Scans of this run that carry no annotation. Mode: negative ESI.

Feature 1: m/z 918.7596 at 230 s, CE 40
          MZ  intensity %
     428.871          5.3
     330.896          3.8
     328.901          4.4
     203.087         84.7
     202.978          4.6
     202.079        100.0
     201.071         36.5
     156.991          6.2
     134.944          7.5
     132.947         14.1
      69.041          3.3
      59.014         16.9

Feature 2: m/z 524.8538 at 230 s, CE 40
          MZ  intensity %
     230.924          4.6
     223.094          2.9
     203.087         77.0
     202.079        100.0
     201.072         25.2
     156.991          6.3
     132.946         27.2
      59.014         12.9

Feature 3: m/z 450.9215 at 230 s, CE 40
          MZ  intensity %
     203.087         11.6
     202.079         14.0
     201.071          3.8
     156.991         54.8
      59.014        100.0

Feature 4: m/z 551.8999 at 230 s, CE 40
          MZ  intensity %
     203.087         88.9
     202.079        100.0
     201.072         31.2
     158.989          9.4
     156.991         27.0
      59.014         65.1

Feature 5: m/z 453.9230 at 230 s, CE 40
          MZ  intensity %
     363.107          4.0
     203.087         87.5
     202.079        100.0
     201.071         33.1
     158.988         19.5
     156.991         18.7
      59.014         79.7

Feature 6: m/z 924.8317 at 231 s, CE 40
          MZ  intensity %
     606.896          3.3
     434.948          3.7
     352.946          3.0
     336.972          8.6
     238.995          5.4
     203.087         74.9
     202.079        100.0
     201.071         25.3
     156.991         14.9
     141.017         31.3
      93.100          3.0
      59.014         44.2

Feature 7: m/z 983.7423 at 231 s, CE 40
          MZ  intensity %
     494.854          7.3
     492.853         12.7
     394.878          8.2
     392.883          5.1
     330.879          4.1
     265.826          3.4
     203.087         74.0
     202.079        100.0
     201.071         32.5
     156.991         18.1
      60.950          3.3
      59.014         40.2

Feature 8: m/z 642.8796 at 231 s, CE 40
          MZ  intensity %
     250.973         16.2
     203.087         72.2
     202.976          3.0
     202.079        100.0
     201.072         31.9
     200.057          2.9
     152.996         52.1
      78.959          2.9
      59.014          9.0
      54.945          3.0

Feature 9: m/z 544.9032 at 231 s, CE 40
          MZ  intensity %
     250.972         19.0
     203.087         89.0
     202.079        100.0
     202.056          7.0
     201.072         32.8
     152.996         85.2
      78.959          4.5
      59.014          8.4

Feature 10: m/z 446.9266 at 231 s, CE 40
          MZ  intensity %
     203.087         85.3
     203.051          3.6
     202.079        100.0
     201.072         29.5
     152.996         75.3
      78.959         11.8
      68.940          3.4
      59.014          8.4

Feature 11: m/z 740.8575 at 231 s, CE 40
          MZ  intensity %
     514.365          3.4
     373.927          3.4
     250.973         16.4
     203.087         80.6
     202.079        100.0
     202.056          7.0
     201.071         27.7
     152.996         44.5
      59.014          8.5

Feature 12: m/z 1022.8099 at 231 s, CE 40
          MZ  intensity %
     790.774          3.5
     537.281          3.4
     532.932          3.7
     527.036          3.6
     479.794          3.4
     336.971          4.7
     236.863          3.8
     203.087         84.4
     202.079        100.0
     201.072         25.9
     156.991         12.2
     141.017         14.6
      59.014         25.9
      51.930          3.5

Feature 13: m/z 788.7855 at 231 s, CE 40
          MZ  intensity %
     698.825          3.2
     626.483          4.1
     396.876          4.4
     394.879         11.8
     392.882          6.2
     203.087         93.9
     202.978          4.1
     202.079        100.0
     201.072         30.2
     201.026          6.9
     156.991         10.7
     151.130          3.4
     123.136          3.4
      59.014         31.4

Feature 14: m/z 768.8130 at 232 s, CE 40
          MZ  intensity %
     568.091          3.1
     474.884         10.1
     436.143          3.3
     404.744          3.4
     376.907         50.8
     278.930         21.9
     203.087         83.1
     203.032          3.2
     202.079        100.0
     201.072         29.7
     163.841          3.6
     156.992         11.7
     141.017         23.9
      59.014         53.9

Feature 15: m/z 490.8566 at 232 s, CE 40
          MZ  intensity %
     294.903          9.1
     203.087         83.0
     202.079        100.0
     201.072         25.3
     156.990         21.7
     141.017          6.4
      59.014         50.8

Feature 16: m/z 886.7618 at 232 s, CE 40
          MZ  intensity %
     494.864          4.1
     492.857          5.3
     490.855          3.6
     473.272          3.2
     394.878          7.0
     392.882          5.5
     290.235          3.1
     203.087         72.9
     202.079        100.0
     201.071         25.3
     158.989          5.1
     156.991         10.5
     150.863          3.0
      59.014         25.5

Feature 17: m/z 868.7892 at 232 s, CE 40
          MZ  intensity %
     584.190          3.4
     476.881          9.9
     474.882          7.3
     378.906          4.0
     376.906         12.3
     350.007          5.0
     278.930         13.0
     203.087         84.7
     202.079        100.0
     201.072         29.9
     156.991         11.2
     141.017         17.0
      59.014         33.1

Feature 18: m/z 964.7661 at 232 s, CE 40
          MZ  intensity %
     572.867          8.0
     515.751          3.6
     474.883         21.8
     376.907         12.4
     298.176          3.6
     278.929         22.5
     203.087         77.5
     202.079        100.0
     201.071         27.8
     180.097          3.5
     169.989          3.5
     156.991         10.8
     141.017         18.0
      59.014         39.0

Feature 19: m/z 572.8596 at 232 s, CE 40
          MZ  intensity %
     442.420          3.5
     376.904          6.7
     278.929         23.8
     271.227          4.0
     259.292          3.0
     203.087         85.5
     202.079        100.0
     201.072         26.3
     179.872          3.5
     169.157          3.6
     156.991          7.6
     141.017         15.4
     118.097          3.2
      59.014         40.4

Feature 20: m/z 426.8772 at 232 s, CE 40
          MZ  intensity %
     203.087         73.9
     203.051          3.4
     202.978          3.0
     202.079        100.0
     201.072         34.6
     179.909          2.8
     156.991          5.8
     132.946         15.2
      79.939          3.0
      59.014          6.2

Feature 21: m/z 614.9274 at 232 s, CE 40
          MZ  intensity %
     223.020          4.1
     203.087         82.3
     202.079        100.0
     202.054          4.3
     201.072         29.7
     190.946          3.6
     156.991          4.5
     141.017         30.1
     118.022          2.7
      59.014         34.8

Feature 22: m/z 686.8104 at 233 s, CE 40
          MZ  intensity %
     588.217          2.5
     392.880         61.3
     294.903         28.0
     283.114          2.2
     204.038          2.1
     203.087         64.9
     202.079         73.9
     201.071         24.6
     156.991         48.6
     134.935          2.6
     114.909          2.5
      62.050          2.5
      59.014        100.0

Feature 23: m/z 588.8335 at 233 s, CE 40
          MZ  intensity %
     392.882         11.5
     352.032          3.4
     345.263          3.0
     294.903         37.0
     203.087         91.4
     202.079         93.3
     201.071         26.9
     156.991         56.2
     141.017          2.8
     125.960          3.3
      91.936          2.7
      59.014        100.0
      57.943          2.8

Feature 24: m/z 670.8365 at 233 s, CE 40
          MZ  intensity %
     606.935          3.7
     565.011          3.2
     460.044          4.0
     451.881          3.3
     432.126          3.4
     376.906         47.9
     278.930         27.2
     203.087         79.0
     202.079        100.0
     201.072         29.8
     156.991         11.7
     141.017         32.3
      59.014         71.1
      58.040          3.5

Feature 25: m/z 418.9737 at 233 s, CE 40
          MZ  intensity %
     284.285          3.7
     223.023          4.7
     209.963          3.7
     203.087         93.7
     202.079        100.0
     202.056          7.4
     201.072         30.3
     141.017         64.0
     122.999          3.3
      59.014         74.4

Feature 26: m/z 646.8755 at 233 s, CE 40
          MZ  intensity %
     352.947          3.4
     352.862          7.6
     254.969         10.0
     254.886          3.6
     203.087         66.2
     202.079         85.9
     201.072         23.5
     156.991         73.5
      79.077          2.6
      62.926          2.3
      61.047          2.4
      59.014        100.0
      53.068          2.4

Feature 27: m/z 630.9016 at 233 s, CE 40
          MZ  intensity %
     606.884          3.3
     460.105          3.0
     446.147          3.2
     336.969          6.8
     251.843          3.1
     238.994         10.6
     203.087         84.0
     202.103          5.3
     202.079        100.0
     201.072         26.3
     156.991         23.5
     141.017         64.4
      59.014         77.5

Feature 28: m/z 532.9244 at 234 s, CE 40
          MZ  intensity %
     422.746          3.1
     404.729          3.4
     238.994          5.8
     203.087         80.5
     203.052          3.0
     202.079        100.0
     201.072         27.1
     156.991          9.7
     141.017         57.2
      59.014         65.5

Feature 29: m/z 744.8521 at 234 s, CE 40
          MZ  intensity %
     667.576          3.5
     557.087          3.9
     352.947          4.6
     352.863         10.0
     203.087         91.0
     202.079        100.0
     201.071         39.4
     196.865          3.3
     156.991         41.1
     116.973          7.3
      75.091          3.1
      59.014         51.4

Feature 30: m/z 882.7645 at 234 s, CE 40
          MZ  intensity %
     588.842          4.1
     490.858         19.3
     392.882         25.8
     376.040          3.2
     358.752          3.4
     294.904         10.4
     289.353          3.5
     203.087         96.8
     202.079        100.0
     201.072         26.9
     156.991         24.6
      59.014         50.3

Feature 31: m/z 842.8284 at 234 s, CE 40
          MZ  intensity %
     548.811          4.9
     459.555          4.2
     450.844          9.2
     392.878          4.3
     386.253          3.6
     352.863          4.9
     254.969          4.4
     254.885          5.2
     203.087         84.0
     202.079        100.0
     201.072         34.1
     156.991         18.9
     116.973          5.1
      59.014         33.0

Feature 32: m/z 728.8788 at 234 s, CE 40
          MZ  intensity %
     336.892          4.7
     319.091          3.9
     238.994          6.8
     238.911          3.9
     203.087         98.4
     202.079        100.0
     201.072         26.6
     156.991         10.7
     141.017         26.4
      59.014         37.7

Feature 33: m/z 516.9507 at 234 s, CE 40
          MZ  intensity %
     203.087         96.8
     202.103          5.0
     202.079        100.0
     201.071         34.7
     141.017         22.4
      99.900          3.2
      94.910          3.2
      59.014         23.1

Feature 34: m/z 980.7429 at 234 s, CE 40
          MZ  intensity %
     736.428          3.1
     490.858          8.2
     401.233          3.6
     392.882          4.2
     294.903          7.8
     255.934          3.0
     203.087         89.9
     202.079        100.0
     201.072         28.4
     156.991         10.5
      96.011          3.1
      61.988          4.1
      59.014         21.8

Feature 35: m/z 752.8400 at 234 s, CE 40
          MZ  intensity %
     592.361          3.2
     458.913          7.3
     360.934         24.3
     262.955         18.2
     203.087         77.9
     202.079        100.0
     201.072         30.1
     161.794          3.3
     141.017         14.9
     116.139          2.9
      59.014         23.9
      51.994          3.0

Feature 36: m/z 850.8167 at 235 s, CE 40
          MZ  intensity %
     487.349          3.1
     458.913          8.9
     376.905          3.4
     368.072          3.8
     360.934         13.0
     262.955         17.7
     240.755          3.1
     229.131          3.0
     217.840          3.5
     203.088         77.4
     202.079        100.0
     201.072         30.0
     141.018         13.7
      59.014         23.4

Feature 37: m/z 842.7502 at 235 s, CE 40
          MZ  intensity %
     450.840         10.3
     400.038          3.4
     352.864          4.3
     288.750          3.1
     256.207          3.4
     254.886          4.9
     243.757          2.9
     240.729          2.8
     203.087         89.0
     202.079        100.0
     201.071         36.9
     156.992         12.8
     116.972          6.7
      59.014         21.9

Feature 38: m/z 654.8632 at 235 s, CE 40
          MZ  intensity %
     449.157          4.5
     360.932         19.3
     262.955         20.1
     203.087         93.7
     202.079        100.0
     201.072         36.3
     182.988          3.6
     156.993          4.2
     141.017         19.1
     115.124          3.9
      97.000          4.3
      59.014         30.1

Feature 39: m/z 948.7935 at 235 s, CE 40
          MZ  intensity %
     622.258          4.1
     556.883          4.3
     458.908          7.9
     360.933          4.9
     262.956          9.3
     203.086         79.7
     202.079        100.0
     201.071         26.9
     141.017          8.8
     137.819          2.7
      69.921          3.1
      69.916          2.6
      59.014         15.4
      52.053          2.8

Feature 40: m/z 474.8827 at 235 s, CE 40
          MZ  intensity %
     381.364          3.0
     278.929          9.1
     203.087         90.4
     202.079        100.0
     201.071         32.0
     141.017         13.3
      91.068          3.0
      59.014         29.1

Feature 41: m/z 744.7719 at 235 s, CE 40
          MZ  intensity %
     590.304          3.5
     422.176          3.0
     352.943          3.8
     352.862         10.8
     254.887          5.9
     205.060          3.5
     203.087         95.7
     202.079        100.0
     201.072         31.6
     171.885          3.0
     156.992         10.6
     116.973          7.1
      63.976          2.8
      59.014         21.7

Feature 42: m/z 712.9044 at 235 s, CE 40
          MZ  intensity %
     203.087         88.0
     202.079        100.0
     201.072         32.6
     141.017          9.8
     100.959          3.3
      90.033          3.7
      59.014         12.7

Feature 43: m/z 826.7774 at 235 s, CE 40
          MZ  intensity %
     434.871          3.7
     336.894          3.9
     329.894          3.0
     245.211          3.5
     238.912          5.7
     203.087         83.8
     202.103          5.1
     202.079        100.0
     201.072         33.3
     156.991          4.6
     141.017          5.1
     116.972          5.1
      59.014         16.6

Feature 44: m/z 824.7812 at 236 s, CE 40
          MZ  intensity %
     432.880          3.6
     432.813          4.0
     365.702          3.1
     350.002          2.8
     278.930          3.4
     244.274          2.6
     203.087         79.2
     202.079        100.0
     201.072         30.9
     141.017          4.6
      59.014         16.3

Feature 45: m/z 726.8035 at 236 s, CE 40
          MZ  intensity %
     334.895          4.2
     306.300          3.3
     278.931          3.7
     236.920          3.0
     203.087         78.1
     202.079        100.0
     201.071         24.6
     197.239          2.7
     175.905          2.9
     174.082          3.2
     141.017          3.3
      59.014         17.4

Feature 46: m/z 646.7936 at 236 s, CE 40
          MZ  intensity %
     606.892          3.7
     352.862          9.7
     203.087         86.3
     202.079        100.0
     201.072         30.6
     186.014          2.7
     156.991          9.8
     116.973          5.3
      59.014         18.4

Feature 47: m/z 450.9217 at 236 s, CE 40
          MZ  intensity %
     278.759          3.6
     203.087         81.6
     202.079        100.0
     201.071         23.5
     156.991         17.3
     156.899          2.8
      59.014         31.6

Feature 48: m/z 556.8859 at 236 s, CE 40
          MZ  intensity %
     360.931          6.7
     262.956         21.6
     203.087         83.2
     202.079        100.0
     201.072         25.6
     141.017         14.7
      59.014         24.3

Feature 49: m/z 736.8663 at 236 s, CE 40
          MZ  intensity %
     606.856          3.5
     360.933          5.8
     358.098          3.3
     344.958         10.7
     262.955          3.3
     246.981          7.4
     203.087         88.4
     202.079        100.0
     201.071         29.9
     147.174          2.9
     141.018         12.1
      59.014         14.8
      54.908          3.2

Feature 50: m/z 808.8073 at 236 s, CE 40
          MZ  intensity %
     565.013          3.7
     416.901          7.4
     372.303          3.4
     254.285          3.9
     220.945          7.0
     220.888         10.8
     203.087        100.0
     202.079         96.9
     201.071         27.6
     141.018          5.3
      72.953          2.9
      59.014         12.4

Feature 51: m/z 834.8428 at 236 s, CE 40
          MZ  intensity %
     442.932         10.7
     344.958          8.7
     262.957          4.5
     246.981          7.3
     203.087         86.2
     203.051          3.8
     202.079        100.0
     202.056          5.9
     201.071         28.8
     148.181          3.3
     141.017         10.4
      59.014         13.2

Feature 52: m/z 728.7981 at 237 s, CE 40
          MZ  intensity %
     336.888          8.0
     238.910          3.2
     233.186          3.0
     203.086         78.5
     202.079        100.0
     201.071         31.7
     141.017          4.6
     116.973          4.7
     106.065          3.2
      68.970          3.0
      59.014         18.3

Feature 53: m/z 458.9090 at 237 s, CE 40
          MZ  intensity %
     404.156          3.3
     336.231          4.0
     262.956          8.3
     203.086         84.3
     202.103          5.1
     202.079        100.0
     201.071         30.5
     141.017         10.9
     100.944          3.0
      59.014         17.7

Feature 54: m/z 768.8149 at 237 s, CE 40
          MZ  intensity %
     474.882          7.9
     455.214          3.3
     433.867          2.9
     376.906         26.4
     278.931          6.9
     277.102          3.2
     203.087         81.2
     202.079        100.0
     201.071         32.5
     201.030          4.0
     156.991          7.9
     153.998          3.1
     141.017         12.0
      59.014         31.9

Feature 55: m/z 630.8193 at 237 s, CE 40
          MZ  intensity %
     376.311          3.3
     336.890          7.8
     269.926          3.6
     238.910          6.2
     203.087        100.0
     202.079         97.0
     201.072         34.8
     156.992          5.3
     141.017          6.4
     116.972          4.2
      85.905          3.8
      79.104          3.4
      70.913          3.3
      59.014         19.9

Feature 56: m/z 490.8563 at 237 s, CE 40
          MZ  intensity %
     396.084          2.9
     294.903          3.7
     203.087         90.6
     202.079        100.0
     201.071         31.7
     156.991         12.5
      59.014         22.9

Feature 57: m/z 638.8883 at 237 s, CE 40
          MZ  intensity %
     472.374          3.9
     438.870          3.0
     344.958         10.8
     246.981         11.9
     203.087         80.8
     202.079        100.0
     202.058          2.3
     201.072         34.4
     141.017         14.0
      59.014         12.4

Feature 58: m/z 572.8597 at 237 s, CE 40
          MZ  intensity %
     510.822          3.3
     491.443          3.1
     414.676          3.4
     376.903          5.7
     278.929         27.2
     203.087         93.8
     202.079        100.0
     201.072         35.9
     180.929          3.8
     156.990          4.8
     141.017         16.9
     104.951          3.9
      59.014         42.0

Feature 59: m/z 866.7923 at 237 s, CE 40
          MZ  intensity %
     474.879          4.6
     420.016          3.3
     376.908          7.1
     278.932          3.8
     203.087         77.2
     202.079        100.0
     201.072         28.8
      59.014         10.6

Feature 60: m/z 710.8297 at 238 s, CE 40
          MZ  intensity %
     360.934          3.7
     220.946          5.3
     203.087         90.0
     202.079        100.0
     201.072         31.3
      59.014         12.3

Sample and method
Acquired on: Thermo Orbitrap Exploris 120
Run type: pooled QC
This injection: chromatography: HILIC; Atlantis Premier BEH Z-HILIC Column (2.1 × 100 mm, 1.7 μm); material: Tumor cells
Dataset: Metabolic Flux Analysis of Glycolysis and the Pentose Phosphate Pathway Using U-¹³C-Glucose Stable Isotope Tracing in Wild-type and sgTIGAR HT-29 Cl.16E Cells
